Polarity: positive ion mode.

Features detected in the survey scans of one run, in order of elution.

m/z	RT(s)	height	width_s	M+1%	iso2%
142.984	401	9.4e0	4	-	-
143.041	401	7.6e0	4	-	-
145.923	401	7.1e0	4	-	-
113.016	401	6.1e0	9	-	-
111.987	402	2.7e1	5	-	-
112.016	402	4.0e1	15	-	-
130.007	402	1.7e1	8	-	-
171.991	403	1.4e1	5	-	-
102.014	403	1.9e1	6	-	-
159.965	403	1.7e1	12	-	-
139.990	404	1.5e1	4	-	-
112.958	404	1.2e1	4	-	-
112.518	404	7.1e0	4	-	-
158.000	405	3.4e1	8	-	-
114.971	405	1.2e1	3	-	-
159.118	405	7.8e0	3	-	-
130.011	406	1.8e1	9	-	-
111.519	406	1.2e1	8	-	-
182.974	406	8.5e0	6	-	-
143.960	408	1.7e1	3	-	-
100.510	408	1.7e1	5	-	-
285.174	408	6.1e0	3	-	-
208.944	408	7.1e0	8	-	-
159.969	409	1.3e1	4	-	-
139.021	409	1.1e1	4	-	-
111.517	410	7.1e0	3	-	-
115.969	411	1.8e1	7	-	-
113.016	411	7.1e0	5	-	-
236.942	411	1.4e1	4	-	-
112.963	412	1.6e1	9	-	-
117.963	412	1.2e1	3	-	-
131.970	413	1.0e1	4	-	-
176.974	413	6.1e0	5	-	-
599.170	414	1.4e1	6	-	-
139.987	414	1.2e1	6	-	-
112.518	414	8.1e0	7	-	-
171.993	415	1.8e1	6	-	-
186.955	415	5.1e1	5	-	-
110.019	416	2.5e1	18	-	-
130.008	417	1.8e1	20	-	-
184.986	417	1.7e1	5	-	-
137.995	417	7.1e0	3	-	-
169.976	418	2.0e1	14	-	-
156.968	418	1.6e1	3	-	-
126.956	418	1.1e1	3	-	-
111.521	419	1.0e1	6	-	-
141.961	421	4.6e1	4	-	-
112.518	421	8.1e0	8	-	-
111.984	421	3.2e1	8	-	-
616.268	421	5.9e0	4	-	-
497.145	422	2.9e1	2	31	-
102.017	422	1.4e1	5	-	-
241.887	422	1.3e1	4	-	-
131.970	422	6.1e0	3	-	-
145.930	423	1.4e1	5	-	-
115.966	424	2.0e1	8	-	-
154.992	424	1.8e1	10	-	-
112.956	424	1.2e1	7	-	-
303.881	424	7.1e0	9	-	-
330.069	425	2.4e1	2	-	-
130.016	425	1.2e1	10	-	-
241.881	425	1.1e1	5	-	-
100.012	425	8.1e0	3	-	-
139.027	425	7.1e0	6	-	-
114.969	426	1.4e1	9	-	-
112.964	426	2.0e1	4	-	-
111.981	427	2.6e1	5	-	-
117.964	427	8.1e0	5	-	-
102.014	428	1.9e1	4	-	-
131.974	428	6.1e0	5	-	-
158.006	428	3.0e1	3	-	-
549.111	428	9.1e0	4	-	-
139.984	429	1.6e1	6	-	-
149.135	429	4.2e1	5	-	-
374.289	429	3.8e1	6	-	-
196.137	429	1.8e1	5	-	-
692.358	430	1.5e1	3	-	-
135.118	430	1.2e1	5	-	-
159.115	430	3.2e1	3	-	-
267.061	430	2.8e1	5	-	-
367.182	430	2.2e1	4	-	-
387.144	430	1.6e1	6	-	-
360.275	431	3.5e1	4	-	-
714.380	431	1.8e1	3	-	-
346.265	431	1.0e1	6	-	-
356.061	431	6.1e0	3	-	-
163.040	431	1.1e1	4	-	-
111.519	432	8.0e0	4	-	-
144.981	432	6.1e0	4	-	-
182.982	433	1.1e1	7	-	-
115.969	433	1.7e1	3	-	-
199.984	433	6.1e0	6	-	-
169.974	434	1.3e1	7	-	-
127.966	435	7.1e0	5	-	-
110.019	436	2.4e1	23	-	-
143.038	436	8.1e0	6	-	-
139.990	436	2.7e1	6	-	-
113.014	436	8.1e0	7	-	-
141.963	437	4.8e1	7	-	-
241.890	437	1.6e1	3	-	-
169.978	438	1.9e1	9	-	-
117.951	438	1.5e1	4	-	-
143.961	439	1.2e1	6	-	-
102.094	439	7.1e0	4	-	-
199.981	440	6.1e0	4	-	-
130.006	440	1.7e1	10	-	-
102.012	441	1.5e1	7	-	-
139.994	441	1.4e1	3	-	-
159.963	441	1.2e1	6	-	-
154.988	441	1.7e1	3	-	-
236.958	442	6.1e0	2	-	-
143.043	442	9.1e0	4	-	-
126.956	443	9.4e0	4	-	-
145.925	443	1.2e1	5	-	-
158.003	444	2.6e1	7	-	-
130.010	444	1.3e1	6	-	-
473.125	444	1.1e1	6	-	-
112.972	444	1.0e1	6	-	-
114.966	444	9.1e0	6	-	-
401.181	444	7.1e0	3	-	-
396.221	445	1.0e1	5	-	-
184.986	445	1.6e1	9	-	-
171.993	446	1.8e1	9	-	-
401.174	446	9.1e0	5	-	-
241.885	446	1.3e1	6	-	-
156.968	446	1.2e1	5	-	-
127.037	446	6.8e0	2	-	-
186.960	448	4.5e1	5	-	-
112.016	448	4.1e1	42	-	-
100.009	448	7.1e0	8	-	-
100.508	449	1.9e1	22	-	-
241.888	450	1.8e1	4	-	-
114.970	450	1.1e1	7	-	-
112.960	450	1.3e1	4	-	-
182.956	450	7.1e0	4	-	-
140.994	451	1.2e1	10	-	-
165.128	452	4.7e1	4	-	-
147.118	452	4.3e1	4	-	-
323.077	452	4.2e1	5	-	-
238.068	452	2.0e1	6	-	-
100.508	452	1.9e1	15	-	-
555.150	452	7.1e0	3	-	-
130.009	453	1.9e1	9	-	-
139.989	453	2.1e1	3	-	-
142.962	454	7.1e0	7	-	-
612.294	454	2.8e1	3	-	-
107.084	454	1.1e1	5	-	-
388.181	454	1.1e1	7	-	-
137.986	454	6.2e0	6	-	-
177.128	455	3.5e1	5	-	-
386.160	455	2.1e1	5	-	-
171.103	455	9.8e0	5	-	-
125.098	455	6.1e0	4	-	-
376.303	456	3.8e1	4	-	-
253.076	456	1.8e1	6	-	-
268.071	456	1.1e1	3	-	-
125.094	456	1.1e1	3	-	-
401.208	456	1.0e1	3	-	-
313.231	456	1.0e1	3	-	-
213.149	456	3.9e1	3	-	-
718.407	456	2.7e1	5	-	-
685.438	456	2.6e1	5	-	-
135.115	456	1.8e1	4	-	-
377.302	456	1.1e1	5	-	-
111.083	456	9.1e0	4	-	-
111.983	457	2.2e1	7	-	-
481.306	457	1.9e1	3	-	-
117.939	457	7.1e0	4	-	-
165.129	458	1.9e1	6	-	-
154.991	458	2.1e1	8	-	-
185.015	458	6.3e0	4	-	-
159.968	459	1.6e1	9	-	-
100.010	459	6.1e0	3	-	-
141.957	460	3.2e1	5	-	-
165.984	460	6.1e0	7	-	-
599.312	461	1.3e1	4	-	-
581.140	461	9.1e0	3	-	-
277.093	461	1.6e1	3	-	-
485.239	462	4.9e1	4	-	-
452.220	462	2.2e1	5	-	-
105.071	462	2.0e1	5	-	-
123.076	462	6.8e0	3	-	-
453.272	462	4.8e1	2	-	-
273.081	462	3.8e1	4	-	-
137.134	462	3.7e1	5	-	-
119.087	462	3.2e1	5	-	-
310.094	462	2.6e1	5	-	-
135.119	462	2.5e1	5	-	-
534.130	462	7.1e0	5	-	-
237.144	463	2.0e1	5	-	-
749.304	463	1.3e1	5	-	-
112.513	463	6.1e0	4	-	-
158.001	463	2.6e1	6	-	-
121.102	463	1.8e1	4	-	-
112.960	464	2.0e1	2	-	-
140.996	464	7.6e0	7	-	-
149.953	464	6.1e0	6	-	-
169.980	465	2.1e1	5	-	-
130.007	465	1.5e1	11	-	-
111.521	465	1.1e1	6	-	-
